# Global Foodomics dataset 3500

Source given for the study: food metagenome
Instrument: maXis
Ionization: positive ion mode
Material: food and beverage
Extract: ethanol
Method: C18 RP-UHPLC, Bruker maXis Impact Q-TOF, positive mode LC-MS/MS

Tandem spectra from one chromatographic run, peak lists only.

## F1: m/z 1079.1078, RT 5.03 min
{"mass": [367.1649, 385.1740, 441.3080, 642.2799, 1051.5925, 1052.0913, 1052.5764, 1074.5305, 1075.5336, 1076.5349, 1077.5375], "y": [3, 2, 3, 4, 3, 3, 3, 18, 100, 45, 13]}

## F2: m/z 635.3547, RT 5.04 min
{"mass": [70.0695, 84.0839, 86.1005, 120.0817, 129.1027, 136.0754, 137.0801, 157.1337, 169.1329, 181.0960, 219.1462, 226.1176, 227.1015, 228.1057, 235.1432, 247.1408, 279.1315, 292.1278, 399.6763, 422.6784, 472.2118, 545.7513], "y": [20, 13, 16, 59, 17, 100, 11, 11, 19, 29, 13, 21, 27, 13, 17, 12, 18, 27, 19, 12, 11, 17]}

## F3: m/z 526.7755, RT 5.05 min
{"mass": [70.0702, 72.0856, 120.0817, 121.0850, 141.1022, 166.0855, 169.0963, 199.1063, 217.1320, 218.1349, 219.1474, 227.1009, 228.1039, 245.1268, 247.1422, 265.1529, 316.1640, 318.1792, 326.1694, 374.1696, 415.2325, 471.2229], "y": [11, 9, 100, 9, 8, 40, 18, 23, 46, 7, 36, 53, 7, 35, 24, 8, 10, 9, 14, 9, 7, 14]}

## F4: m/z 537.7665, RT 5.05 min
{"mass": [72.0858, 120.0817, 121.0848, 166.0853, 199.1055, 217.1322, 219.1476, 220.1505, 227.1012, 245.1262, 247.1420, 326.1456, 326.1637, 358.1586, 399.6777, 400.1783, 413.6751, 422.6795, 472.2156, 511.2162, 513.2315, 536.2480], "y": [5, 100, 9, 9, 4, 8, 48, 9, 11, 5, 18, 4, 4, 4, 12, 6, 5, 4, 5, 6, 6, 8]}

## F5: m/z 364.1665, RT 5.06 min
{"mass": [72.0858, 93.0724, 103.0562, 120.0818, 121.0848, 213.0953, 221.0930, 222.0997, 228.1008, 262.1205, 275.1263, 285.1250, 317.1374, 323.1369, 326.1419, 327.1439, 340.1385, 341.1478, 349.1462], "y": [3, 3, 19, 100, 9, 2, 3, 3, 3, 3, 4, 4, 5, 2, 26, 2, 2, 2, 3]}

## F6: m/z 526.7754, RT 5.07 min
{"mass": [70.0703, 72.0856, 120.0817, 121.0847, 141.1021, 166.0852, 169.0962, 199.1058, 217.1316, 218.1342, 219.1471, 227.1007, 228.1035, 245.1265, 246.1292, 247.1418, 265.1531, 316.1635, 318.1787, 326.1685, 374.1689, 471.2231], "y": [9, 8, 100, 8, 7, 39, 18, 24, 47, 7, 37, 56, 7, 35, 7, 23, 8, 9, 8, 13, 8, 13]}

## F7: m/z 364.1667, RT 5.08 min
{"mass": [72.0857, 93.0716, 103.0562, 120.0815, 121.0849, 213.0940, 221.0911, 222.0987, 228.0989, 262.1194, 275.1258, 277.1074, 283.0730, 284.1319, 285.1259, 301.0851, 317.1366, 323.1378, 326.1417, 340.1392, 341.1472, 349.1441], "y": [4, 3, 17, 100, 10, 2, 2, 3, 3, 3, 4, 2, 2, 3, 5, 2, 5, 2, 26, 2, 2, 4]}

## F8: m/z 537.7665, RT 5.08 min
{"mass": [72.0857, 86.1002, 120.0816, 121.0845, 129.1004, 166.0850, 217.1319, 219.1471, 220.1501, 227.1002, 233.1628, 247.1426, 261.1583, 279.1689, 379.1756, 453.2083, 465.2054, 472.2158, 491.2541, 511.2157, 513.2292, 536.2459], "y": [5, 5, 100, 10, 4, 10, 4, 49, 9, 4, 18, 15, 9, 4, 3, 3, 3, 3, 3, 6, 6, 7]}

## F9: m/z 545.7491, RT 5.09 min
{"mass": [70.0703, 84.0844, 86.0997, 110.0727, 120.0816, 129.1027, 136.0759, 226.1528, 233.1267, 235.1424, 239.1466, 249.0972, 256.1427, 284.1368, 358.1585, 399.6771, 400.1789, 413.6724, 414.1789, 422.6785, 472.2150, 545.7474], "y": [22, 33, 23, 40, 42, 97, 75, 21, 32, 24, 26, 21, 26, 30, 36, 100, 49, 43, 26, 26, 28, 37]}

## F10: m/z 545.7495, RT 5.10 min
{"mass": [70.0702, 72.0853, 84.0839, 86.0999, 110.0723, 129.1027, 130.0656, 136.0762, 198.1111, 226.1522, 233.1264, 235.1420, 239.1479, 249.0953, 256.1420, 261.1200, 266.1219, 284.1374, 399.6767, 400.1806, 413.6744, 451.2644], "y": [19, 19, 32, 22, 45, 100, 14, 90, 17, 22, 33, 23, 23, 20, 23, 19, 18, 31, 32, 21, 16, 17]}

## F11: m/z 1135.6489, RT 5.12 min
{"mass": [231.1699, 277.1917, 292.1292, 305.1826, 307.1994, 317.1837, 335.1926, 421.1717, 441.3044, 498.2600, 626.3188, 725.3526, 737.3554, 755.3623, 756.3660, 1094.6708, 1108.1298, 1108.6340, 1109.1288, 1109.6317, 1126.1343, 1126.6450], "y": [30, 46, 32, 44, 77, 69, 100, 39, 86, 43, 47, 62, 34, 100, 39, 34, 63, 77, 36, 36, 33, 33]}

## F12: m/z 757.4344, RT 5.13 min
{"mass": [70.0695, 86.0995, 129.1029, 136.0753, 140.0688, 169.1312, 183.1465, 211.1422, 230.1376, 231.1680, 277.1910, 289.1909, 305.1852, 307.2007, 317.1823, 325.2073, 335.1934, 468.2467, 498.2563, 711.3886, 725.3499, 755.3630], "y": [32, 88, 20, 34, 28, 27, 28, 23, 30, 100, 42, 20, 46, 64, 32, 23, 44, 22, 27, 22, 22, 26]}

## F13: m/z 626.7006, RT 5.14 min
{"mass": [70.0710, 84.0844, 86.0998, 110.0729, 129.1027, 136.0758, 226.1166, 226.1548, 233.1276, 235.1420, 239.1479, 249.0976, 256.1433, 263.1357, 266.1247, 284.1378, 405.7267, 541.0086, 550.3335, 623.0318, 624.0328, 625.0374], "y": [12, 19, 14, 30, 65, 62, 15, 17, 22, 28, 14, 15, 15, 12, 21, 30, 25, 15, 22, 96, 100, 15]}

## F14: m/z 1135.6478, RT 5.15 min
{"mass": [201.1227, 229.1512, 230.1402, 231.1679, 258.1083, 292.1292, 305.1853, 307.2001, 317.1835, 326.2057, 327.2112, 335.1915, 441.3064, 608.3137, 626.3159, 737.3545, 755.3599, 756.3660, 1099.6261, 1108.1263, 1108.6318, 1109.1287], "y": [12, 25, 17, 12, 17, 12, 18, 16, 19, 100, 33, 37, 18, 16, 16, 11, 23, 16, 15, 25, 21, 18]}

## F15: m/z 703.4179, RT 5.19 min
{"mass": [86.1001, 115.0866, 129.1018, 136.0760, 157.1328, 169.1331, 181.0957, 183.1478, 198.1186, 199.1786, 211.1404, 216.1212, 226.1154, 227.1743, 231.1685, 249.1592, 258.1074, 279.1304, 292.1267, 421.1699, 422.1743, 647.3374], "y": [100, 23, 41, 92, 40, 23, 35, 27, 25, 79, 21, 22, 29, 54, 91, 19, 35, 65, 75, 43, 20, 33]}

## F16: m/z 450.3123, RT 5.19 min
{"mass": [110.0733, 117.0700, 129.1017, 136.0771, 182.0915, 328.2194, 395.2008, 414.3373, 447.2972, 450.3113], "y": [8, 5, 5, 21, 5, 5, 5, 6, 12, 100]}

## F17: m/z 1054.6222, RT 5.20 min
{"mass": [136.0761, 181.0963, 197.1267, 199.1782, 211.1426, 227.1002, 227.1742, 258.1076, 292.1271, 326.1694, 390.2368, 405.2123, 421.1695, 441.3055, 491.2491, 570.2938, 647.3404, 648.3439, 735.3696, 736.3788, 1052.5460, 1054.6208], "y": [54, 23, 22, 30, 28, 44, 62, 31, 61, 37, 22, 25, 62, 49, 77, 22, 67, 32, 57, 32, 43, 100]}

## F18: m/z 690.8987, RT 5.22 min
{"mass": [86.0993, 129.1035, 136.0754, 137.0783, 171.1105, 193.0966, 221.0909, 243.1312, 249.1572, 250.1628, 271.1688, 277.1519, 288.2012, 334.1725, 335.1746, 345.1552, 371.1922, 401.2849, 405.7325, 469.2463, 514.3670, 642.4271], "y": [10, 10, 100, 10, 3, 8, 5, 5, 58, 11, 3, 22, 8, 21, 4, 5, 3, 5, 4, 10, 4, 14]}

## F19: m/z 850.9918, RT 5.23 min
{"mass": [70.0703, 86.0996, 169.1324, 183.1476, 197.1268, 211.1424, 231.1682, 324.2265, 338.1338, 409.2071, 410.2100, 437.2025, 438.2059, 441.3061, 550.2878, 551.2880, 607.3103, 630.8401, 631.3409, 683.3981, 711.3984, 735.9120], "y": [16, 26, 88, 33, 20, 41, 63, 21, 48, 60, 11, 100, 25, 43, 37, 12, 16, 13, 11, 10, 11, 10]}

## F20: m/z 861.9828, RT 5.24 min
{"mass": [70.0710, 86.0993, 169.1318, 183.1478, 197.1279, 211.1424, 231.1688, 338.1328, 409.2064, 437.2022, 441.3064, 473.2760, 733.4018, 741.9412, 742.4503, 742.9491, 764.4286, 803.9402, 812.4485, 812.9473, 813.4517, 861.9825], "y": [1, 3, 4, 1, 1, 2, 4, 4, 2, 4, 2, 2, 1, 4, 3, 1, 1, 1, 4, 5, 2, 100]}

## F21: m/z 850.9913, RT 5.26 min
{"mass": [70.0696, 86.0997, 120.0817, 129.1022, 136.0745, 169.1320, 183.1482, 197.1255, 211.1423, 226.1167, 231.1688, 324.2255, 338.1328, 354.2120, 409.2066, 410.2096, 437.2022, 438.2097, 441.3050, 550.2845, 607.3066, 735.9134], "y": [22, 56, 43, 14, 20, 100, 49, 25, 45, 25, 73, 20, 61, 16, 60, 15, 76, 23, 23, 36, 15, 14]}

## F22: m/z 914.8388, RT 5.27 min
{"mass": [70.0699, 169.1308, 197.1262, 226.1137, 227.1013, 249.1243, 326.1678, 340.1598, 342.1799, 453.2453, 455.2643, 475.2202, 537.2951, 545.7952, 583.3244, 584.3264, 620.3384, 635.3516, 636.3353, 638.3501, 653.3635, 654.3634], "y": [22, 18, 20, 23, 74, 22, 42, 43, 21, 41, 34, 87, 17, 20, 100, 28, 20, 26, 21, 35, 42, 21]}

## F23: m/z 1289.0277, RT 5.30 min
{"mass": [135.0046, 199.1054, 227.0995, 228.1032, 249.1267, 296.1924, 298.1706, 308.1914, 326.1700, 455.2660, 475.2206, 476.2203, 477.2214, 583.3241, 584.3257, 603.2771, 638.3402, 735.3688, 1032.6167, 1033.6024, 1057.5518, 1058.5494], "y": [10, 13, 55, 10, 9, 10, 13, 10, 57, 13, 100, 21, 11, 49, 21, 10, 9, 22, 12, 12, 29, 15]}

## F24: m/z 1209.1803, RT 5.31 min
{"mass": [339.1691, 341.1847, 351.1693, 369.1794, 387.1917, 441.3068, 452.2534, 464.2524, 482.2637, 645.3307, 773.3868, 872.4254, 902.4333, 903.4321, 1151.6941, 1152.6941, 1181.6649, 1182.1643, 1182.6667, 1200.1749, 1200.6733, 1209.1797], "y": [36, 62, 44, 78, 37, 88, 53, 31, 100, 41, 38, 30, 66, 33, 55, 38, 60, 81, 55, 49, 47, 46]}

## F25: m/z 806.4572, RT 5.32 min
{"mass": [70.0697, 86.0997, 169.1329, 183.1482, 197.1261, 211.1420, 231.1679, 258.1069, 264.1196, 311.1750, 339.1700, 341.1833, 351.1694, 359.1953, 369.1795, 387.1889, 405.2076, 441.3078, 452.2531, 482.2631, 483.2668, 645.3301], "y": [20, 58, 46, 32, 27, 39, 100, 19, 21, 31, 28, 52, 33, 31, 44, 26, 19, 23, 35, 53, 19, 19]}

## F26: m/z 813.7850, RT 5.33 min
{"mass": [86.0997, 120.0818, 136.0743, 231.1686, 264.1211, 311.1734, 339.1693, 341.1831, 351.1684, 359.1934, 369.1780, 387.1915, 741.9451, 742.4453, 785.4329, 785.7699, 786.1041, 786.4410, 795.4385, 795.7722, 796.1113, 796.4355], "y": [81, 66, 49, 99, 57, 100, 42, 90, 52, 80, 55, 37, 53, 34, 63, 61, 37, 34, 66, 84, 57, 33]}

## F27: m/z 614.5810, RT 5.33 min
{"mass": [70.0709, 84.0474, 86.0992, 102.0567, 129.1024, 136.0754, 169.1313, 241.0795, 264.1226, 311.1742, 339.1686, 341.1820, 351.1684, 359.1943, 369.1791, 377.2076, 387.1891, 452.2531, 482.2588, 483.2614, 500.2726, 595.8259], "y": [28, 65, 29, 35, 28, 100, 47, 31, 40, 67, 36, 53, 31, 91, 49, 45, 74, 54, 33, 26, 35, 31]}

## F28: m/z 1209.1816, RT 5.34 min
{"mass": [311.1746, 339.1667, 341.1838, 351.1685, 369.1792, 387.1916, 405.2038, 441.3062, 452.2552, 464.2535, 482.2630, 500.2745, 645.3274, 902.4311, 1151.6960, 1152.6992, 1181.6625, 1182.1663, 1182.6650, 1183.1659, 1199.6672, 1200.1726], "y": [28, 40, 60, 46, 84, 33, 28, 89, 50, 33, 100, 34, 46, 61, 51, 29, 49, 60, 42, 33, 28, 37]}

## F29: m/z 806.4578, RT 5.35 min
{"mass": [70.0701, 86.0995, 120.0804, 136.0754, 169.1327, 183.1488, 197.1268, 211.1416, 231.1678, 311.1751, 339.1680, 341.1826, 351.1692, 359.1922, 369.1799, 387.1911, 405.2090, 441.3057, 452.2548, 464.2551, 482.2625, 500.2737], "y": [34, 51, 22, 28, 59, 43, 24, 42, 100, 36, 34, 65, 45, 22, 57, 33, 25, 30, 46, 22, 63, 25]}

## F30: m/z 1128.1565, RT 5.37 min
{"mass": [136.0765, 211.1422, 233.1632, 258.1062, 261.1580, 262.1607, 292.1270, 374.2425, 375.2445, 405.2108, 421.1698, 441.3055, 537.3077, 665.3672, 666.3659, 794.4095, 795.4114, 1012.5695, 1013.0782, 1094.6743, 1103.6151, 1128.1554], "y": [11, 13, 24, 13, 66, 12, 17, 48, 12, 13, 15, 38, 13, 16, 10, 44, 18, 10, 13, 12, 12, 100]}

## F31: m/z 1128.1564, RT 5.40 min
{"mass": [136.0757, 211.1422, 231.1680, 233.1627, 249.1577, 258.1065, 261.1575, 262.1611, 292.1273, 374.2424, 375.2458, 405.2115, 421.1708, 441.3058, 509.3119, 534.2564, 537.3065, 665.3660, 794.4097, 795.4125, 1094.6718, 1128.1544], "y": [13, 19, 12, 36, 13, 18, 100, 14, 26, 69, 15, 19, 26, 40, 13, 12, 19, 20, 52, 24, 14, 89]}

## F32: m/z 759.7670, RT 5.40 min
{"mass": [70.0702, 86.0997, 120.0817, 121.0853, 136.0761, 140.0667, 169.1321, 183.1482, 199.1785, 211.1435, 231.1680, 233.1625, 234.1652, 249.1564, 261.1575, 262.1624, 292.1273, 374.2414, 405.2144, 741.9398, 742.4447, 742.9482], "y": [13, 36, 70, 9, 28, 8, 12, 12, 11, 7, 36, 100, 15, 12, 72, 13, 14, 24, 7, 26, 14, 9]}

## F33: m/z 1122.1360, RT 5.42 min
{"mass": [86.1000, 120.0820, 136.0764, 169.1329, 185.1633, 197.1266, 211.1411, 213.1568, 231.1682, 233.1628, 258.1054, 261.1582, 292.1277, 310.2093, 324.2259, 374.2416, 405.2126, 421.1712, 441.3062, 730.9506, 794.4081, 1094.6747], "y": [26, 41, 47, 56, 29, 55, 27, 30, 38, 35, 42, 100, 50, 43, 23, 59, 33, 39, 58, 29, 43, 39]}

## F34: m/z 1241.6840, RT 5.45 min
{"mass": [169.1329, 231.1690, 261.1206, 292.1271, 441.3064, 649.3184, 649.8262, 730.9553, 731.4540, 734.3794, 734.8824, 807.9103, 864.4512, 864.9543, 921.4916, 1094.6732, 1131.0739, 1131.5782, 1132.0732, 1151.6968, 1152.6970, 1241.6858], "y": [34, 44, 47, 35, 100, 43, 46, 44, 52, 43, 38, 41, 36, 51, 46, 50, 44, 59, 36, 96, 56, 56]}

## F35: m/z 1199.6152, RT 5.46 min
{"mass": [217.1330, 227.1010, 245.1272, 247.1413, 326.1704, 445.2445, 471.2241, 473.2369, 562.2961, 570.2947, 638.3194, 639.3215, 717.3652, 788.3970, 882.4416, 883.4451, 887.4705, 888.4704, 953.4797, 954.4873, 1034.5314, 1199.6177], "y": [15, 25, 25, 22, 70, 14, 23, 31, 17, 30, 100, 40, 20, 19, 71, 47, 27, 20, 29, 18, 17, 90]}

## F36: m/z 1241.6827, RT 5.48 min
{"mass": [183.1472, 211.1411, 292.1286, 421.1716, 441.3044, 649.3220, 649.8219, 722.8560, 730.9507, 731.4562, 807.9101, 808.4163, 864.9528, 865.4548, 920.9985, 921.5002, 1094.6746, 1131.0775, 1131.5745, 1151.6887, 1152.6985, 1241.6796], "y": [46, 35, 44, 38, 100, 44, 57, 33, 47, 43, 56, 39, 54, 36, 34, 38, 40, 54, 48, 89, 57, 35]}

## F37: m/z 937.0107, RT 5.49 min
{"mass": [86.0995, 120.0813, 129.1024, 136.0757, 169.1331, 183.1481, 197.1269, 211.1424, 216.1322, 231.1688, 258.1064, 292.1261, 315.1992, 369.2479, 421.1702, 428.2850, 441.3071, 815.4539, 815.7874, 816.1220, 864.8160, 902.5093], "y": [46, 54, 41, 100, 67, 28, 52, 26, 48, 72, 40, 40, 37, 33, 34, 51, 29, 32, 48, 37, 29, 26]}

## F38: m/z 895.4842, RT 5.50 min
{"mass": [120.0811, 166.0844, 199.1070, 226.1176, 227.1013, 245.1248, 265.1534, 326.1670, 355.1602, 454.2263, 471.2260, 491.2488, 492.2553, 525.2651, 567.3099, 624.3328, 641.3322, 735.3752, 736.3785, 737.4191, 806.4079, 807.4070], "y": [14, 18, 28, 55, 100, 23, 22, 60, 53, 41, 22, 98, 31, 16, 15, 25, 15, 40, 17, 21, 52, 23]}

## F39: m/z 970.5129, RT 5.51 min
{"mass": [70.0686, 86.0994, 120.0816, 129.1028, 136.0753, 169.1318, 183.1481, 197.1267, 211.1420, 217.1312, 227.1001, 231.1676, 258.1054, 292.1277, 310.2104, 326.1685, 421.1700, 441.3057, 491.2492, 730.9503, 735.3708, 806.4108], "y": [24, 51, 71, 31, 100, 70, 35, 61, 34, 23, 65, 70, 57, 41, 26, 37, 43, 44, 99, 32, 28, 25]}

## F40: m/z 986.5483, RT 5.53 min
{"mass": [86.0999, 120.0820, 136.0758, 169.1316, 183.1475, 197.1276, 211.1418, 231.1670, 258.1057, 292.1276, 310.2119, 324.2258, 326.1656, 367.2328, 421.1714, 441.3059, 583.3292, 615.8751, 643.3749, 730.9551, 731.4554, 748.8743], "y": [92, 42, 96, 100, 38, 88, 55, 89, 46, 77, 32, 36, 32, 32, 50, 47, 28, 27, 28, 32, 34, 29]}

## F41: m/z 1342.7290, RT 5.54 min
{"mass": [227.1009, 300.1909, 326.1686, 340.1631, 395.2643, 455.2648, 475.2213, 476.2229, 583.3230, 584.3263, 603.2773, 638.3519, 639.3530, 707.3757, 933.5529, 968.5223, 1032.6124, 1033.6125, 1057.5382, 1058.5490, 1059.5419, 1071.5869], "y": [30, 10, 30, 8, 9, 12, 100, 21, 57, 17, 9, 22, 8, 11, 10, 7, 21, 9, 46, 19, 9, 10]}

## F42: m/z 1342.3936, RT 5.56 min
{"mass": [199.1064, 227.1008, 228.1029, 249.1250, 300.1909, 326.1697, 340.1575, 395.2629, 453.2421, 455.2648, 475.2202, 476.2235, 583.3239, 584.3282, 603.2805, 638.3530, 639.3558, 1032.6097, 1033.6116, 1057.5389, 1058.5417, 1071.5861], "y": [12, 45, 9, 9, 15, 42, 12, 8, 9, 14, 100, 24, 63, 22, 9, 24, 9, 27, 13, 42, 26, 9]}

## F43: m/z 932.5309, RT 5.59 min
{"mass": [86.0999, 136.0759, 169.1318, 183.1484, 197.1259, 211.1423, 231.1671, 258.1063, 292.1269, 339.1992, 421.1711, 441.3044, 541.2772, 667.8470, 668.3439, 670.3887, 672.4120, 688.3461, 730.9565, 801.4343, 914.5176, 915.5192], "y": [38, 95, 69, 56, 69, 40, 100, 44, 48, 32, 27, 46, 33, 57, 33, 26, 24, 32, 32, 39, 86, 36]}

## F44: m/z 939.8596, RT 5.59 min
{"mass": [86.0997, 120.0818, 129.1026, 136.0756, 169.1327, 183.1480, 197.1263, 211.1424, 216.1325, 231.1688, 258.1063, 292.1262, 315.2008, 421.1699, 428.2861, 574.3649, 815.4551, 815.7917, 816.1241, 864.8122, 902.5063, 939.8627], "y": [74, 70, 51, 88, 92, 43, 57, 51, 53, 100, 53, 46, 53, 38, 66, 41, 41, 55, 43, 35, 36, 45]}

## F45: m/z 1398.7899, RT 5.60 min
{"mass": [135.0030, 227.1015, 326.1696, 339.1996, 342.1838, 410.2404, 441.3039, 470.2454, 513.2857, 541.2837, 542.2786, 557.3138, 670.4000, 688.3544, 784.4700, 801.4327, 914.5201, 1151.6917, 1152.7107, 1205.6340, 1334.6896, 1398.7852], "y": [15, 17, 13, 18, 13, 31, 31, 20, 13, 30, 14, 27, 18, 19, 13, 40, 23, 25, 14, 13, 22, 100]}

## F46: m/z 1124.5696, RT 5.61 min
{"mass": [217.1313, 227.1005, 245.1273, 319.1636, 326.1701, 327.1725, 390.1998, 391.2043, 471.2229, 472.2223, 473.2373, 487.2547, 491.2490, 492.2519, 570.2928, 571.2953, 634.3230, 735.3712, 736.3740, 737.3796, 806.4104, 807.4134], "y": [14, 30, 11, 33, 39, 7, 40, 8, 27, 7, 8, 14, 100, 29, 21, 8, 10, 79, 34, 8, 16, 7]}

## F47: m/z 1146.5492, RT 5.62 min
{"mass": [135.0025, 136.0769, 187.1062, 315.0033, 390.2014, 491.2488, 492.2475, 656.3083, 735.3798, 736.3685, 757.3502, 882.3988, 981.5052, 999.4869, 1146.5520], "y": [2, 1, 1, 1, 1, 2, 1, 1, 1, 1, 1, 2, 1, 1, 100]}

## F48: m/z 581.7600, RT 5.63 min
{"mass": [86.0996, 115.0874, 120.0811, 129.1020, 136.0765, 226.1169, 279.1334, 371.1638, 371.6675, 385.1659, 385.6648, 394.1706, 394.6717, 435.6871, 436.1884, 436.6908, 449.6841, 458.6916, 459.1924, 508.2241, 508.7274, 581.7561], "y": [11, 6, 7, 13, 7, 7, 8, 8, 7, 14, 8, 34, 9, 100, 53, 24, 13, 14, 6, 16, 9, 29]}

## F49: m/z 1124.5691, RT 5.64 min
{"mass": [135.0018, 217.1308, 227.1004, 228.1045, 245.1275, 265.1515, 319.1620, 320.1712, 326.1694, 390.1984, 391.2061, 471.2249, 472.2227, 487.2532, 491.2499, 492.2527, 542.2957, 570.2905, 638.3137, 735.3675, 736.3755, 806.4066], "y": [9, 15, 29, 8, 17, 10, 33, 9, 36, 23, 9, 19, 9, 16, 100, 24, 11, 23, 7, 74, 27, 11]}

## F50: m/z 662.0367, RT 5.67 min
{"mass": [86.1000, 115.0881, 143.1173, 171.1095, 198.1235, 226.1154, 228.1320, 243.1333, 244.0899, 258.1092, 305.1582, 322.1838, 342.1986, 355.1589, 357.1760, 426.2385, 435.2645, 454.2283, 471.2193, 548.3610, 567.3163, 622.0268], "y": [51, 21, 47, 22, 19, 76, 21, 28, 28, 16, 15, 28, 17, 100, 16, 17, 18, 48, 15, 16, 34, 18]}

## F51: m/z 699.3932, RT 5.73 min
{"mass": [84.0843, 86.1002, 110.0712, 115.0872, 129.1022, 136.0738, 157.1320, 185.1266, 198.1224, 226.1173, 226.1527, 230.1460, 235.1418, 256.1418, 261.1188, 265.1526, 266.1250, 279.1335, 284.1358, 293.1472, 389.1811, 405.7268], "y": [24, 28, 32, 25, 100, 26, 76, 28, 14, 47, 36, 15, 33, 25, 25, 19, 17, 17, 21, 14, 39, 33]}

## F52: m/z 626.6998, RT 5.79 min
{"mass": [84.0835, 129.1028, 136.0752, 157.1328, 226.1138, 226.1528, 235.1415, 261.1219, 263.1351, 284.1388, 331.9473, 394.9642, 478.9914, 479.9882, 540.0063, 541.0085, 542.0085, 559.0231, 622.0287, 623.0302, 624.0336, 625.0363], "y": [4, 20, 14, 6, 5, 4, 5, 5, 4, 4, 4, 4, 6, 5, 4, 19, 9, 5, 5, 98, 100, 10]}

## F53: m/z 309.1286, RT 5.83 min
{"mass": [131.0004, 219.0863, 237.0988, 309.1279], "y": [2, 6, 10, 100]}

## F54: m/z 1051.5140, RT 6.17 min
{"mass": [70.0701, 120.0803, 135.0017, 183.1461, 187.1437, 217.1328, 226.1151, 227.1012, 245.1268, 265.1530, 298.1754, 326.1709, 414.2007, 441.3048, 471.2237, 491.2477, 492.2530, 561.2744, 570.2972, 735.3752, 736.3807, 886.4314], "y": [11, 11, 11, 12, 9, 14, 9, 30, 16, 12, 12, 55, 27, 11, 23, 100, 19, 13, 17, 37, 24, 11]}

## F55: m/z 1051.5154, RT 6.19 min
{"mass": [199.1069, 217.1316, 227.0999, 245.1260, 298.1750, 326.1683, 327.1716, 414.2007, 415.1997, 471.2243, 472.2250, 473.2357, 491.2494, 492.2521, 493.2560, 542.2986, 561.2676, 570.2935, 571.2929, 735.3710, 736.3755, 886.4333], "y": [7, 11, 43, 11, 9, 47, 8, 27, 8, 24, 9, 6, 100, 31, 8, 8, 12, 22, 7, 57, 26, 9]}

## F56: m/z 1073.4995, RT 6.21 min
{"mass": [86.0996, 120.0820, 135.0003, 136.0750, 169.1366, 187.1423, 201.1163, 227.0947, 265.1537, 326.1648, 440.2154, 471.2142, 491.2503, 511.3134, 545.3323, 645.3478, 735.3756, 809.3275, 880.4160, 926.4322, 927.4351, 1073.4963], "y": [1, 1, 2, 2, 2, 2, 2, 1, 2, 1, 1, 1, 3, 1, 1, 1, 2, 1, 1, 3, 2, 100]}

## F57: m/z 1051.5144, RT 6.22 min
{"mass": [120.0810, 187.1418, 199.1058, 217.1307, 227.1002, 245.1275, 265.1534, 298.1743, 326.1695, 327.1685, 414.1987, 415.2034, 471.2231, 472.2258, 473.2372, 491.2494, 492.2518, 561.2687, 570.2922, 571.2916, 735.3724, 736.3804], "y": [7, 6, 11, 22, 60, 21, 7, 9, 54, 8, 30, 7, 33, 12, 9, 100, 25, 11, 18, 10, 45, 20]}

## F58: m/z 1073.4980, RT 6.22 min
{"mass": [86.0999, 120.0800, 135.0040, 169.1322, 183.1495, 211.1432, 227.1006, 251.1456, 263.1402, 341.1866, 367.2258, 464.2076, 491.2556, 926.4397, 1073.4966], "y": [4, 7, 10, 6, 4, 4, 4, 3, 4, 3, 6, 3, 8, 4, 100]}

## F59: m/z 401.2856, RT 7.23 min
{"mass": [80.9526, 115.9645, 133.9691, 283.2622, 311.2931, 401.2831], "y": [5, 6, 5, 16, 7, 100]}

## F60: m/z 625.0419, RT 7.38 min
{"mass": [393.9684, 455.9861, 475.9922, 477.9889, 540.0051, 558.0159, 622.0284, 623.0313], "y": [2, 2, 2, 4, 11, 3, 100, 18]}

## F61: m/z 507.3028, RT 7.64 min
{"mass": [135.0037, 169.0845, 505.3596, 507.3002], "y": [5, 5, 6, 100]}

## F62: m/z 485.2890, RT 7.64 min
{"mass": [482.2796, 485.2904], "y": [6, 100]}

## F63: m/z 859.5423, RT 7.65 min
{"mass": [270.9791, 859.5419], "y": [2, 100]}
